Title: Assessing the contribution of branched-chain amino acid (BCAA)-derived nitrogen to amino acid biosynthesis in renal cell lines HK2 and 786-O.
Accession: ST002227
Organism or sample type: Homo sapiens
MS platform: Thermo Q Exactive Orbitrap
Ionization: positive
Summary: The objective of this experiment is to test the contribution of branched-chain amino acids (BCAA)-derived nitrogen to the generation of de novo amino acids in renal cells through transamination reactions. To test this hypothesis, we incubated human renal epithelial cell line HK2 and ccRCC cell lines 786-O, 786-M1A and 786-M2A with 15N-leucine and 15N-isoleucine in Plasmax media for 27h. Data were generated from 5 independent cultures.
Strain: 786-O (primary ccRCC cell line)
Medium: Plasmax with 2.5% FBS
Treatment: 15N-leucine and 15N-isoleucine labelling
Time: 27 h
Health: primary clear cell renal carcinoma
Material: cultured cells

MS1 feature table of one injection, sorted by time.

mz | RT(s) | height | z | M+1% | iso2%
170.096 | 454 | 1.2e5 | - | - | -
80.049 | 454 | 9.7e4 | - | - | -
439.381 | 454 | 9.5e4 | - | - | -
256.175 | 454 | 8.9e4 | - | - | -
163.136 | 454 | 8.5e4 | - | - | -
241.154 | 455 | 1.0e6 | - | - | -
394.351 | 455 | 2.7e5 | - | - | -
298.096 | 455 | 2.1e5 | - | - | -
204.086 | 455 | 1.8e5 | - | - | -
155.046 | 455 | 1.5e5 | - | - | -
168.123 | 455 | 9.9e4 | - | - | -
137.045 | 455 | 8.0e4 | - | - | -
158.154 | 457 | 4.7e5 | - | - | -
424.362 | 457 | 2.0e5 | - | - | -
512.414 | 457 | 1.7e5 | - | - | -
275.257 | 457 | 1.5e5 | - | - | -
139.086 | 457 | 1.1e5 | - | - | -
348.028 | 457 | 9.9e4 | - | - | -
254.993 | 457 | 9.2e4 | - | - | -
111.080 | 457 | 8.5e4 | - | - | -
176.989 | 457 | 8.4e4 | - | - | -
139.111 | 457 | 8.3e4 | - | - | -
399.211 | 457 | 8.1e4 | - | - | -
144.102 | 458 | 7.2e5 | - | - | -
600.466 | 458 | 9.6e4 | - | - | -
88.075 | 459 | 7.7e5 | - | - | -
193.133 | 459 | 1.5e5 | - | - | -
147.022 | 459 | 1.3e5 | - | - | -
163.122 | 459 | 8.6e4 | - | - | -
82.052 | 460 | 1.5e5 | - | - | -
556.440 | 460 | 1.3e5 | - | - | -
220.177 | 460 | 8.1e4 | - | - | -
342.201 | 463 | 3.4e5 | - | - | -
300.201 | 463 | 1.2e5 | - | - | -
419.314 | 463 | 8.7e4 | - | - | -
98.984 | 464 | 6.6e5 | - | - | -
526.430 | 464 | 2.5e5 | - | - | -
430.070 | 464 | 2.2e5 | - | - | -
145.097 | 464 | 2.0e5 | - | - | -
432.067 | 464 | 1.9e5 | - | - | -
138.066 | 464 | 1.7e5 | - | - | -
128.143 | 464 | 1.1e5 | - | - | -
88.075 | 465 | 7.6e5 | - | - | -
198.088 | 465 | 6.5e5 | - | - | -
99.055 | 465 | 2.5e5 | - | - | -
174.992 | 465 | 2.2e5 | - | - | -
260.221 | 465 | 1.7e5 | - | - | -
262.123 | 465 | 1.5e5 | - | - | -
246.094 | 465 | 1.5e5 | - | - | -
210.169 | 465 | 1.2e5 | - | - | -
94.065 | 465 | 1.1e5 | - | - | -
250.118 | 465 | 8.4e4 | - | - | -
390.284 | 467 | 1.3e5 | - | - | -
172.169 | 467 | 9.5e4 | - | - | -
148.034 | 467 | 9.3e4 | - | - | -
131.106 | 467 | 8.4e4 | - | - | -
136.075 | 468 | 9.9e5 | - | - | -
247.078 | 468 | 5.0e5 | 1 | 14 | -
270.180 | 468 | 9.0e4 | - | - | -
204.123 | 471 | 1.3e5 | - | - | -
383.216 | 471 | 1.1e5 | - | - | -
612.180 | 471 | 8.2e4 | - | - | -
146.165 | 472 | 7.0e5 | - | - | -
104.067 | 472 | 1.1e5 | - | - | -
166.053 | 473 | 8.5e5 | 1 | 7 | -
162.092 | 473 | 2.0e5 | - | - | -
188.035 | 473 | 1.2e5 | - | - | -
212.063 | 473 | 8.2e4 | - | - | -
125.071 | 474 | 3.1e5 | - | - | -
262.143 | 474 | 1.8e5 | - | - | -
235.153 | 474 | 1.3e5 | - | - | -
156.101 | 474 | 1.1e5 | - | - | -
162.167 | 474 | 8.4e4 | - | - | -
311.238 | 474 | 8.0e4 | - | - | -
247.166 | 476 | 1.7e5 | - | - | -
139.050 | 476 | 1.6e5 | - | - | -
170.117 | 476 | 1.5e5 | - | - | -
136.075 | 477 | 9.2e5 | - | - | -
276.195 | 477 | 6.1e5 | - | - | -
405.198 | 477 | 2.4e5 | - | - | -
408.367 | 477 | 1.8e5 | - | - | -
172.120 | 477 | 1.7e5 | - | - | -
250.987 | 477 | 1.2e5 | - | - | -
129.102 | 477 | 1.1e5 | - | - | -
343.233 | 478 | 2.0e5 | - | - | -
289.256 | 478 | 1.5e5 | - | - | -
212.107 | 478 | 1.2e5 | - | - | -
277.088 | 479 | 7.1e5 | 1 | 12 | -
332.184 | 479 | 3.8e5 | - | - | -
180.101 | 479 | 1.0e5 | - | - | -
105.042 | 481 | 9.6e4 | - | - | -
88.075 | 482 | 7.1e5 | - | - | -
130.086 | 483 | 3.1e5 | - | - | -
148.096 | 483 | 2.2e5 | - | - | -
269.039 | 483 | 1.9e5 | - | - | -
291.021 | 483 | 1.1e5 | - | - | -
109.065 | 483 | 8.1e4 | - | - | -
280.164 | 484 | 2.6e5 | - | - | -
212.084 | 484 | 1.7e5 | - | - | -
283.164 | 484 | 1.3e5 | - | - | -
142.086 | 484 | 1.2e5 | - | - | -
395.355 | 484 | 9.2e4 | - | - | -
143.106 | 484 | 8.0e4 | - | - | -
175.107 | 486 | 1.0e6 | 1 | 8 | -
136.075 | 486 | 8.8e5 | - | - | -
98.984 | 486 | 7.0e5 | - | - | -
162.106 | 486 | 2.3e5 | - | - | -
223.096 | 486 | 1.3e5 | - | - | -
611.183 | 486 | 1.1e5 | - | - | -
226.179 | 486 | 8.3e4 | - | - | -
140.010 | 487 | 4.0e5 | - | - | -
197.089 | 487 | 1.7e5 | - | - | -
198.112 | 487 | 1.4e5 | - | - | -
228.122 | 487 | 1.2e5 | - | - | -
228.268 | 490 | 1.1e5 | - | - | -
162.092 | 492 | 1.2e5 | - | - | -
215.163 | 492 | 8.7e4 | - | - | -
333.188 | 493 | 8.9e4 | - | - | -
117.065 | 497 | 1.2e5 | - | - | -
371.112 | 497 | 8.6e4 | - | - | -
190.049 | 498 | 1.8e5 | - | - | -
142.116 | 498 | 1.3e5 | - | - | -
316.187 | 498 | 1.2e5 | - | - | -
309.202 | 501 | 3.6e5 | - | - | -
247.226 | 501 | 8.9e4 | - | - | -
344.090 | 502 | 1.8e5 | - | - | -
141.091 | 502 | 1.0e5 | - | - | -
156.138 | 504 | 4.0e5 | - | - | -
180.086 | 504 | 1.1e5 | - | - | -
88.050 | 504 | 9.1e4 | - | - | -
130.159 | 506 | 4.3e5 | - | - | -
263.073 | 506 | 3.9e5 | - | - | -
168.945 | 506 | 1.6e5 | - | - | -
277.198 | 506 | 1.3e5 | - | - | -
186.112 | 506 | 8.0e4 | - | - | -
234.917 | 507 | 3.1e5 | - | - | -
240.107 | 507 | 1.4e5 | - | - | -
274.909 | 509 | 1.7e5 | - | - | -
350.986 | 509 | 1.0e5 | - | - | -
144.927 | 509 | 1.0e5 | - | - | -
304.299 | 510 | 1.1e5 | - | - | -
348.989 | 510 | 1.0e5 | - | - | -
189.073 | 511 | 1.0e5 | - | - | -
88.075 | 512 | 6.7e5 | - | - | -
310.234 | 512 | 3.3e5 | - | - | -
98.984 | 514 | 6.5e5 | - | - | -
236.112 | 514 | 2.0e5 | - | - | -
163.053 | 514 | 1.6e5 | - | - | -
187.999 | 514 | 1.3e5 | - | - | -
202.921 | 514 | 1.2e5 | - | - | -
153.091 | 514 | 9.2e4 | - | - | -
184.081 | 514 | 8.0e4 | - | - | -
338.265 | 515 | 1.1e5 | - | - | -
332.004 | 516 | 3.1e5 | - | - | -
237.195 | 516 | 1.3e5 | - | - | -
413.265 | 516 | 1.1e5 | - | - | -
212.123 | 516 | 8.2e4 | - | - | -
212.060 | 516 | 8.1e4 | - | - | -
129.077 | 518 | 1.1e5 | - | - | -
199.180 | 518 | 1.1e5 | - | - | -
145.979 | 518 | 8.3e4 | - | - | -
235.912 | 519 | 1.0e6 | - | - | -
203.052 | 519 | 5.9e5 | - | - | -
237.910 | 519 | 2.5e5 | - | - | -
244.078 | 519 | 1.7e5 | - | - | -
164.066 | 519 | 1.4e5 | - | - | -
177.112 | 519 | 8.1e4 | - | - | -
146.165 | 520 | 9.7e5 | - | - | -
102.055 | 520 | 7.2e5 | - | - | -
88.075 | 521 | 6.3e5 | - | - | -
537.164 | 521 | 2.1e5 | - | - | -
98.984 | 524 | 7.4e5 | - | - | -
212.084 | 524 | 2.8e5 | - | - | -
172.109 | 524 | 8.7e4 | - | - | -
126.022 | 525 | 8.5e5 | - | - | -
269.993 | 525 | 1.2e5 | - | - | -
364.341 | 525 | 1.1e5 | - | - | -
173.080 | 525 | 1.0e5 | - | - | -
327.050 | 525 | 9.9e4 | - | - | -
212.009 | 525 | 8.5e4 | - | - | -
144.138 | 525 | 8.4e4 | - | - | -
218.110 | 525 | 7.9e4 | - | - | -
262.128 | 526 | 9.2e5 | 1 | 12 | -
164.029 | 526 | 4.5e5 | - | - | -
136.061 | 526 | 3.2e5 | - | - | -
335.156 | 526 | 2.1e5 | - | - | -
147.983 | 526 | 2.0e5 | - | - | -
305.069 | 526 | 1.8e5 | - | - | -
129.065 | 526 | 1.4e5 | - | - | -
120.060 | 526 | 1.3e5 | - | - | -
375.116 | 528 | 4.2e5 | - | - | -
122.069 | 528 | 1.7e5 | - | - | -
358.196 | 528 | 1.4e5 | - | - | -
448.062 | 528 | 1.3e5 | - | - | -
538.161 | 528 | 1.3e5 | - | - | -
220.169 | 528 | 1.1e5 | - | - | -
158.096 | 528 | 9.7e4 | - | - | -
274.091 | 529 | 1.4e5 | - | - | -
275.103 | 530 | 6.4e5 | - | - | -
191.110 | 530 | 4.5e5 | - | - | -
